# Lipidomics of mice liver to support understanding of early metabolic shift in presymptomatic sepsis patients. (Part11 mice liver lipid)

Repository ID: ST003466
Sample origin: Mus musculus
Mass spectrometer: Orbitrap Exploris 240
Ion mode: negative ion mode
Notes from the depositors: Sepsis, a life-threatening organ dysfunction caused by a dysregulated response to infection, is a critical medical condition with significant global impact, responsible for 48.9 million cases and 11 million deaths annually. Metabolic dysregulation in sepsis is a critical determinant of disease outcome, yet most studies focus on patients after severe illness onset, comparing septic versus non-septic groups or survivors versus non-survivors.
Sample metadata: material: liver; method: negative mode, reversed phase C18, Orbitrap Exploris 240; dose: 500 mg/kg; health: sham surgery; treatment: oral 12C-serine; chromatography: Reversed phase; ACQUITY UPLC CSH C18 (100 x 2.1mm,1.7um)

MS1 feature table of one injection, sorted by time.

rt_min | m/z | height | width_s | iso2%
13.40 | 1086.137 | 2.6e5 | 6 | -
13.40 | 1061.138 | 2.5e5 | 5 | -
13.40 | 259.934 | 1.2e5 | 40 | -
13.40 | 1289.170 | 1.1e5 | 6 | -
13.40 | 828.589 | 9.9e4 | 3 | -
13.40 | 1293.163 | 7.6e4 | 11 | -
13.40 | 215.868 | 6.8e4 | 14 | -
13.41 | 565.281 | 1.5e5 | 27 | -
13.42 | 688.588 | 1.5e5 | 5 | -
13.42 | 1019.221 | 1.5e5 | 3 | 87
13.42 | 870.561 | 8.2e4 | 3 | -
13.43 | 955.232 | 1.1e5 | 3 | -
13.46 | 692.339 | 1.8e5 | 4 | -
13.46 | 306.919 | 1.5e5 | 11 | -
13.46 | 384.935 | 1.2e5 | 14 | -
13.47 | 582.880 | 1.5e5 | 12 | -
13.47 | 614.528 | 1.0e5 | 3 | -
13.47 | 572.852 | 9.3e4 | 14 | -
13.47 | 322.904 | 7.0e4 | 7 | -
13.47 | 667.563 | 7.0e4 | 3 | -
13.47 | 462.879 | 6.9e4 | 9 | -
13.48 | 650.573 | 2.6e5 | 4 | -
13.48 | 971.190 | 2.6e5 | 3 | -
13.48 | 805.104 | 2.4e5 | 3 | -
13.48 | 1101.089 | 2.1e5 | 3 | 54
13.48 | 894.156 | 2.1e5 | 3 | -
13.48 | 1151.188 | 1.6e5 | 5 | -
13.48 | 1037.196 | 1.5e5 | 3 | 88
13.48 | 1126.178 | 1.5e5 | 3 | 47
13.48 | 1233.196 | 1.4e5 | 5 | -
13.48 | 1155.185 | 1.4e5 | 5 | -
13.48 | 640.543 | 1.4e5 | 4 | -
13.48 | 624.557 | 1.3e5 | 5 | -
13.48 | 1035.181 | 1.3e5 | 3 | -
13.48 | 1086.156 | 1.1e5 | 3 | -
13.48 | 641.547 | 1.0e5 | 3 | -
13.48 | 712.838 | 9.8e4 | 11 | -
13.48 | 327.921 | 9.4e4 | 10 | -
13.48 | 638.834 | 8.6e4 | 17 | -
13.48 | 520.910 | 7.2e4 | 7 | -
13.48 | 642.543 | 7.0e4 | 3 | -
13.48 | 634.822 | 7.0e4 | 16 | -
13.48 | 1099.187 | 6.8e4 | 5 | -
13.48 | 370.886 | 6.8e4 | 20 | -
13.49 | 1152.191 | 2.1e5 | 3 | -
13.49 | 368.889 | 2.0e5 | 27 | -
13.49 | 1100.088 | 1.9e5 | 4 | -
13.49 | 238.932 | 1.3e5 | 13 | -
13.49 | 1125.180 | 8.0e4 | 7 | -
13.49 | 394.892 | 6.9e4 | 18 | -
13.50 | 316.948 | 2.3e5 | 18 | -
13.50 | 640.839 | 7.6e4 | 7 | -
13.52 | 868.643 | 1.2e5 | 4 | -
13.52 | 436.877 | 1.2e5 | 18 | -
13.52 | 452.922 | 1.1e5 | 15 | -
13.52 | 780.590 | 9.2e4 | 3 | -
13.52 | 395.908 | 7.7e4 | 17 | -
13.53 | 815.179 | 3.3e5 | 3 | 56
13.53 | 905.228 | 2.4e5 | 3 | 87
13.53 | 743.139 | 2.4e5 | 3 | -
13.53 | 964.212 | 1.9e5 | 3 | -
13.53 | 593.122 | 1.5e5 | 3 | -
13.53 | 504.864 | 1.3e5 | 16 | -
13.53 | 644.850 | 1.2e5 | 22 | -
13.53 | 594.123 | 1.0e5 | 3 | -
13.53 | 650.867 | 9.2e4 | 13 | -
13.53 | 492.898 | 6.7e4 | 9 | -
13.54 | 804.589 | 1.2e5 | 7 | -
13.54 | 261.892 | 1.1e5 | 6 | -
13.54 | 728.559 | 9.2e4 | 5 | -
13.54 | 840.657 | 8.3e4 | 3 | -
13.54 | 254.917 | 7.6e4 | 17 | -
13.54 | 374.906 | 7.1e4 | 14 | -
13.55 | 378.918 | 4.1e5 | 33 | -
13.55 | 796.586 | 1.2e5 | 5 | -
13.55 | 362.940 | 1.1e5 | 7 | -
13.56 | 1031.191 | 3.3e5 | 3 | -
13.56 | 1120.142 | 1.9e5 | 3 | -
13.56 | 814.641 | 1.2e5 | 3 | -
13.56 | 1033.183 | 1.1e5 | 3 | -
13.56 | 1234.192 | 1.0e5 | 2 | -
13.57 | 803.105 | 4.2e5 | 4 | -
13.57 | 1230.205 | 3.3e5 | 9 | -
13.57 | 676.589 | 1.7e5 | 5 | -
13.58 | 893.155 | 2.9e5 | 3 | 60
13.58 | 1152.189 | 2.0e5 | 9 | -
13.58 | 1129.623 | 1.8e5 | 5 | -
13.58 | 971.654 | 1.6e5 | 5 | -
13.58 | 1046.596 | 1.4e5 | 5 | -
13.58 | 1180.195 | 1.3e5 | 9 | -
13.58 | 1077.610 | 1.1e5 | 5 | -
13.58 | 227.497 | 8.5e4 | 7 | -
13.59 | 1254.147 | 3.7e5 | 5 | 64
13.59 | 1123.608 | 2.7e5 | 5 | -
13.59 | 1293.237 | 2.4e5 | 4 | -
13.59 | 973.648 | 2.0e5 | 4 | -
13.59 | 1051.606 | 1.9e5 | 5 | -
13.59 | 1191.595 | 1.8e5 | 5 | -
13.59 | 1217.256 | 1.4e5 | 4 | -
13.59 | 1181.563 | 1.3e5 | 5 | -
13.59 | 932.621 | 1.2e5 | 5 | -
13.59 | 1002.602 | 1.1e5 | 5 | -
13.59 | 207.976 | 1.1e5 | 41 | -
13.59 | 797.652 | 1.1e5 | 5 | -
13.60 | 1272.209 | 4.4e5 | 4 | -
13.60 | 1294.239 | 3.7e5 | 3 | 66
13.60 | 387.097 | 3.2e5 | 3 | -
13.60 | 942.647 | 3.2e5 | 5 | -
13.60 | 941.636 | 2.7e5 | 4 | -
13.60 | 201.071 | 2.5e5 | 4 | -
13.60 | 909.637 | 2.3e5 | 4 | -
13.60 | 1010.635 | 2.3e5 | 4 | -
13.60 | 203.074 | 2.2e5 | 5 | -
13.60 | 1085.128 | 1.9e5 | 6 | -
13.60 | 1218.256 | 1.9e5 | 3 | -
13.60 | 1314.156 | 1.6e5 | 3 | -
13.60 | 227.493 | 1.4e5 | 4 | -
13.60 | 1119.594 | 1.1e5 | 4 | -
13.60 | 977.606 | 9.9e4 | 5 | -
13.61 | 983.618 | 3.3e5 | 6 | 50
13.61 | 889.616 | 3.2e5 | 4 | 48
13.61 | 874.665 | 3.2e5 | 5 | -
13.61 | 1086.127 | 2.8e5 | 4 | 56
13.61 | 298.047 | 1.8e5 | 2 | -
13.61 | 1300.170 | 1.8e5 | 5 | 104
13.61 | 1009.623 | 1.3e5 | 5 | -
13.61 | 947.631 | 1.1e5 | 5 | -
13.61 | 1045.593 | 9.2e4 | 7 | -
13.61 | 1039.643 | 9.2e4 | 5 | -
13.63 | 961.618 | 3.4e5 | 5 | -
13.63 | 1176.184 | 3.3e5 | 9 | -
13.63 | 1029.605 | 3.2e5 | 5 | -
13.63 | 1253.148 | 2.5e5 | 5 | -
13.63 | 1287.275 | 2.3e5 | 4 | 74
13.63 | 957.606 | 1.9e5 | 4 | -
13.63 | 1188.266 | 1.8e5 | 4 | -
13.63 | 593.122 | 1.8e5 | 3 | -
13.63 | 905.228 | 1.5e5 | 4 | -
13.63 | 1165.580 | 1.1e5 | 3 | -
13.63 | 1052.609 | 1.0e5 | 6 | -
13.63 | 844.642 | 9.6e4 | 3 | -
13.64 | 1177.180 | 4.4e5 | 9 | -
13.64 | 906.229 | 1.5e5 | 3 | -
13.64 | 944.204 | 1.2e5 | 3 | -
13.64 | 969.224 | 9.7e4 | 3 | -
13.65 | 1229.205 | 2.7e5 | 9 | -
13.65 | 1232.202 | 2.1e5 | 6 | -
13.65 | 1153.189 | 1.9e5 | 9 | -
13.65 | 657.513 | 1.7e5 | 3 | -
13.65 | 942.206 | 1.7e5 | 4 | -
13.65 | 1097.201 | 1.2e5 | 3 | -
13.65 | 725.499 | 8.9e4 | 3 | -
13.65 | 271.007 | 8.8e4 | 16 | -
13.65 | 1098.596 | 8.7e4 | 3 | -
13.65 | 1101.185 | 6.8e4 | 10 | -
13.66 | 729.474 | 2.1e5 | 3 | -
13.67 | 1161.234 | 1.6e5 | 4 | -
13.67 | 608.331 | 1.2e5 | 16 | -
13.67 | 565.281 | 9.6e4 | 16 | -
13.67 | 1227.224 | 8.0e4 | 3 | -
13.68 | 1159.238 | 1.2e5 | 4 | -
13.69 | 780.591 | 1.2e5 | 4 | -
13.70 | 755.489 | 3.8e5 | 4 | 11
13.70 | 751.515 | 3.7e5 | 4 | -
13.70 | 682.532 | 1.9e5 | 4 | -
13.70 | 1278.102 | 1.7e5 | 5 | 81
13.70 | 1277.100 | 1.3e5 | 6 | -
13.70 | 750.518 | 1.1e5 | 3 | -
13.70 | 764.385 | 9.9e4 | 4 | 65
13.70 | 799.496 | 9.8e4 | 4 | -
13.70 | 673.502 | 9.3e4 | 4 | -
13.70 | 700.518 | 8.9e4 | 5 | -
13.71 | 491.359 | 3.3e5 | 50 | -
13.71 | 754.357 | 1.4e5 | 4 | 88
13.71 | 219.845 | 1.3e5 | 18 | -
13.71 | 221.843 | 7.5e4 | 16 | -
13.72 | 733.543 | 2.0e5 | 4 | -
13.72 | 805.508 | 1.1e5 | 4 | -
13.72 | 801.532 | 1.0e5 | 4 | -
13.74 | 1066.223 | 1.4e5 | 3 | 47
13.74 | 1065.221 | 1.2e5 | 4 | -
13.75 | 910.652 | 8.2e4 | 5 | -
13.75 | 294.885 | 7.2e4 | 59 | -
13.75 | 566.835 | 6.7e4 | 15 | -
13.76 | 965.208 | 1.3e5 | 5 | -
13.76 | 780.372 | 1.3e5 | 5 | 92
13.76 | 708.545 | 9.9e4 | 5 | -
13.76 | 699.516 | 9.4e4 | 5 | -
13.76 | 726.533 | 9.0e4 | 3 | -
13.76 | 715.573 | 6.8e4 | 4 | -
13.77 | 310.931 | 4.3e5 | 238 | -
13.77 | 1218.135 | 3.5e5 | 3 | 69
13.77 | 968.224 | 3.2e5 | 4 | 76
13.77 | 781.505 | 3.1e5 | 3 | -
13.77 | 1217.134 | 2.8e5 | 3 | -
13.77 | 777.530 | 1.9e5 | 5 | -
13.77 | 1231.203 | 1.9e5 | 5 | -
13.77 | 964.211 | 1.2e5 | 5 | -
13.77 | 1152.190 | 1.1e5 | 5 | -
13.77 | 977.231 | 9.9e4 | 3 | 50
13.77 | 790.401 | 9.1e4 | 4 | -
13.77 | 861.184 | 8.0e4 | 3 | -
13.77 | 967.208 | 7.5e4 | 3 | -
13.78 | 576.863 | 1.5e5 | 90 | -
13.78 | 825.512 | 7.6e4 | 5 | -
13.79 | 949.163 | 9.5e4 | 8 | 72
13.81 | 772.586 | 3.3e5 | 5 | -
13.81 | 778.568 | 2.6e5 | 4 | 22
13.81 | 651.550 | 1.7e5 | 4 | -
13.81 | 734.548 | 1.6e5 | 4 | -
13.81 | 743.447 | 1.0e5 | 3 | -
13.81 | 212.911 | 1.0e5 | 50 | -
13.81 | 753.476 | 9.0e4 | 3 | -
13.81 | 752.550 | 8.7e4 | 4 | -
13.81 | 205.840 | 7.7e4 | 11 | -
13.81 | 745.445 | 7.6e4 | 3 | -
13.81 | 840.572 | 7.3e4 | 5 | -
13.81 | 207.837 | 7.3e4 | 10 | -
13.82 | 706.560 | 4.2e5 | 3 | -
13.82 | 261.892 | 7.5e4 | 16 | -
13.83 | 1170.238 | 2.1e5 | 3 | -
13.83 | 875.145 | 2.0e5 | 3 | 66
13.83 | 1235.145 | 2.0e5 | 4 | -
13.83 | 871.661 | 2.0e5 | 4 | -
13.83 | 859.689 | 1.6e5 | 5 | -
13.83 | 1094.220 | 1.5e5 | 3 | -
13.83 | 990.646 | 1.4e5 | 4 | -
13.83 | 798.601 | 1.3e5 | 5 | -
13.83 | 886.657 | 1.2e5 | 5 | -
13.83 | 1059.243 | 1.0e5 | 3 | -
13.83 | 913.673 | 9.2e4 | 4 | -
13.83 | 1379.110 | 9.0e4 | 7 | -
13.83 | 1145.095 | 7.7e4 | 5 | 103
13.84 | 527.447 | 1.7e5 | 5 | -
13.86 | 896.643 | 2.6e5 | 4 | -
13.86 | 735.555 | 1.2e5 | 7 | -
13.86 | 803.547 | 9.1e4 | 4 | -
13.86 | 737.594 | 6.8e4 | 7 | -
13.87 | 964.632 | 9.0e4 | 3 | -
13.88 | 804.582 | 3.8e5 | 3 | 19
13.88 | 779.492 | 8.8e4 | 3 | -
13.88 | 1264.139 | 8.0e4 | 9 | -
13.89 | 677.567 | 3.6e5 | 3 | -
13.89 | 760.563 | 1.6e5 | 3 | -
13.89 | 769.464 | 1.0e5 | 3 | -
13.89 | 716.600 | 7.1e4 | 3 | -
13.90 | 656.558 | 3.9e5 | 5 | -
13.90 | 778.566 | 1.3e5 | 4 | -
13.91 | 1326.169 | 3.9e5 | 4 | -
13.91 | 1169.237 | 2.7e5 | 5 | -
13.91 | 1091.222 | 2.6e5 | 5 | -
13.91 | 1350.184 | 1.4e5 | 4 | 90
13.91 | 1156.184 | 9.9e4 | 5 | -
13.91 | 1374.183 | 8.3e4 | 5 | -
13.91 | 691.539 | 8.2e4 | 6 | -
13.91 | 327.921 | 7.9e4 | 186 | -
13.91 | 1367.151 | 7.0e4 | 5 | -
13.92 | 1093.221 | 3.6e5 | 5 | 56
13.92 | 203.087 | 3.6e5 | 3 | -
13.92 | 1336.197 | 3.6e5 | 5 | -
13.92 | 224.027 | 2.9e5 | 3 | -
13.92 | 875.145 | 2.7e5 | 3 | 63
13.92 | 387.097 | 2.4e5 | 3 | -
13.92 | 240.058 | 2.2e5 | 3 | -
13.92 | 1260.286 | 2.2e5 | 4 | -
13.92 | 1172.235 | 1.9e5 | 4 | -
13.92 | 241.056 | 1.9e5 | 3 | -
13.92 | 1361.289 | 1.9e5 | 4 | 78
13.92 | 1346.223 | 1.9e5 | 3 | 100
13.92 | 232.915 | 1.5e5 | 159 | -
13.92 | 1387.263 | 1.2e5 | 4 | -
13.92 | 1359.301 | 1.1e5 | 4 | -
13.92 | 298.047 | 1.0e5 | 3 | -
13.92 | 356.923 | 9.9e4 | 25 | -
13.92 | 1331.251 | 8.9e4 | 3 | 96
13.92 | 1291.274 | 8.8e4 | 5 | 77
13.92 | 1377.185 | 8.2e4 | 5 | -
13.92 | 492.898 | 8.0e4 | 88 | -
13.92 | 1390.170 | 7.9e4 | 4 | -
13.92 | 278.907 | 7.7e4 | 6 | -
13.92 | 789.144 | 7.2e4 | 5 | -
13.93 | 913.662 | 3.3e5 | 5 | -
13.93 | 1273.307 | 2.5e5 | 4 | -
13.93 | 567.088 | 2.5e5 | 3 | -
13.93 | 225.025 | 2.4e5 | 3 | -
13.93 | 1153.186 | 2.3e5 | 5 | 57
13.93 | 1368.255 | 2.0e5 | 4 | 64
13.93 | 201.071 | 2.0e5 | 3 | -
13.93 | 1098.202 | 1.8e5 | 3 | 34
13.93 | 568.088 | 1.7e5 | 3 | -
13.93 | 1151.189 | 1.6e5 | 5 | -
13.93 | 203.074 | 1.5e5 | 3 | -
13.93 | 1367.257 | 1.4e5 | 4 | -
13.93 | 530.867 | 9.9e4 | 39 | -
13.93 | 634.822 | 9.6e4 | 9 | -
13.93 | 1388.170 | 8.9e4 | 4 | -
13.93 | 1049.636 | 8.8e4 | 5 | -
13.93 | 1385.259 | 8.1e4 | 4 | -
13.93 | 835.646 | 7.5e4 | 4 | -
13.94 | 1097.208 | 1.5e5 | 5 | -
13.94 | 1231.204 | 1.4e5 | 8 | -
13.94 | 723.593 | 1.3e5 | 3 | -
13.94 | 498.847 | 8.7e4 | 37 | -
13.94 | 1043.619 | 7.9e4 | 5 | -
13.94 | 394.892 | 7.0e4 | 38 | -
13.95 | 981.649 | 1.5e5 | 6 | -
13.95 | 1203.176 | 1.2e5 | 5 | 91
13.95 | 1161.165 | 9.4e4 | 7 | -
13.95 | 1179.195 | 8.8e4 | 5 | -
13.97 | 1193.162 | 8.3e4 | 3 | -
13.98 | 1194.159 | 1.2e5 | 3 | 73
13.98 | 1192.163 | 6.8e4 | 3 | -
14.02 | 1157.169 | 2.0e5 | 9 | 101
14.02 | 461.116 | 1.9e5 | 4 | 21
14.02 | 1179.179 | 7.8e4 | 6 | -
14.02 | 666.604 | 7.6e4 | 3 | -
14.03 | 1169.237 | 3.1e5 | 5 | 98
14.03 | 1085.128 | 2.8e5 | 7 | 103
14.03 | 1093.220 | 2.7e5 | 5 | -
14.03 | 1091.222 | 2.4e5 | 5 | -
14.03 | 637.589 | 1.4e5 | 5 | -
14.03 | 969.193 | 1.4e5 | 5 | -
14.03 | 1125.208 | 1.2e5 | 5 | 97
14.03 | 1096.219 | 9.8e4 | 5 | -
14.03 | 1120.238 | 9.7e4 | 4 | -
14.03 | 1114.227 | 9.0e4 | 5 | -
14.03 | 507.121 | 7.6e4 | 4 | -
14.03 | 627.560 | 7.3e4 | 5 | -
14.05 | 745.138 | 2.8e5 | 5 | -
14.06 | 789.145 | 8.9e4 | 5 | 52
14.07 | 720.371 | 1.0e5 | 4 | -
14.09 | 710.631 | 1.5e5 | 5 | -
14.09 | 700.602 | 7.9e4 | 5 | 40
14.10 | 691.581 | 3.8e5 | 4 | 13
14.10 | 746.591 | 3.7e5 | 4 | 8
14.10 | 792.581 | 1.4e5 | 4 | -
14.11 | 1118.211 | 2.7e5 | 5 | 28
14.11 | 1186.176 | 7.9e4 | 5 | 53
14.12 | 642.560 | 2.9e5 | 4 | 38
14.12 | 1139.242 | 1.6e5 | 3 | 84
14.12 | 1153.188 | 1.6e5 | 5 | -
14.12 | 720.575 | 1.5e5 | 3 | -
14.12 | 665.566 | 1.2e5 | 4 | -
14.12 | 1151.192 | 1.2e5 | 5 | -
14.12 | 1230.206 | 1.1e5 | 5 | 56
14.13 | 204.974 | 6.8e4 | 14 | -
14.14 | 842.672 | 1.7e5 | 4 | 18
14.15 | 1086.129 | 2.4e5 | 4 | 66
14.15 | 1085.129 | 2.1e5 | 4 | -
14.16 | 1205.261 | 1.5e5 | 11 | -
14.18 | 1406.272 | 8.4e4 | 5 | -
14.20 | 203.074 | 1.2e5 | 4 | -
14.20 | 745.137 | 1.0e5 | 5 | -
14.20 | 430.860 | 7.8e4 | 60 | -
14.20 | 1460.284 | 7.5e4 | 3 | -
14.21 | 297.047 | 3.5e5 | 3 | -
14.21 | 1410.214 | 3.3e5 | 4 | -
14.21 | 224.027 | 2.9e5 | 3 | -
14.21 | 1348.325 | 2.4e5 | 4 | 92
14.21 | 1400.186 | 2.4e5 | 4 | -
14.21 | 1334.305 | 2.4e5 | 4 | -
14.21 | 203.087 | 2.1e5 | 4 | -
14.21 | 225.025 | 1.9e5 | 3 | -
14.21 | 387.097 | 1.8e5 | 3 | -
14.21 | 1347.325 | 1.8e5 | 4 | -
14.21 | 743.139 | 1.7e5 | 6 | -
14.21 | 1435.312 | 1.5e5 | 4 | 96
14.21 | 1420.242 | 1.5e5 | 4 | -
14.21 | 1425.182 | 1.3e5 | 5 | 61
14.21 | 240.059 | 1.1e5 | 4 | -
14.21 | 917.648 | 1.1e5 | 5 | 50
14.21 | 1424.195 | 8.7e4 | 3 | -
14.21 | 1057.636 | 8.6e4 | 5 | -
14.21 | 241.057 | 8.5e4 | 4 | -
14.21 | 1449.206 | 8.3e4 | 4 | 79
14.21 | 201.071 | 8.3e4 | 4 | -
14.21 | 1485.318 | 7.3e4 | 3 | -
14.21 | 1462.192 | 7.3e4 | 4 | -
14.21 | 1447.204 | 7.1e4 | 3 | -
14.21 | 1027.251 | 7.0e4 | 3 | -
14.21 | 1025.252 | 7.0e4 | 3 | -
14.21 | 1433.319 | 6.8e4 | 4 | -
14.22 | 995.665 | 3.3e5 | 5 | 19
14.22 | 849.661 | 1.8e5 | 4 | 30
14.22 | 1063.652 | 1.6e5 | 5 | -
14.22 | 1441.280 | 1.3e5 | 4 | 107
14.22 | 989.648 | 1.1e5 | 4 | -
14.22 | 1125.622 | 9.7e4 | 4 | -
14.22 | 1131.641 | 8.8e4 | 3 | -
14.22 | 876.681 | 8.1e4 | 3 | -
14.22 | 965.195 | 8.1e4 | 11 | -
14.22 | 1365.295 | 7.1e4 | 4 | 82
14.23 | 985.637 | 1.1e5 | 5 | -
14.25 | 757.505 | 3.3e5 | 3 | 14
14.25 | 685.544 | 3.3e5 | 4 | -
14.25 | 753.531 | 1.7e5 | 3 | -
14.25 | 684.547 | 8.5e4 | 3 | -
14.26 | 756.372 | 9.6e4 | 3 | 89
14.26 | 766.400 | 9.1e4 | 4 | 60
14.26 | 1362.211 | 8.3e4 | 5 | -
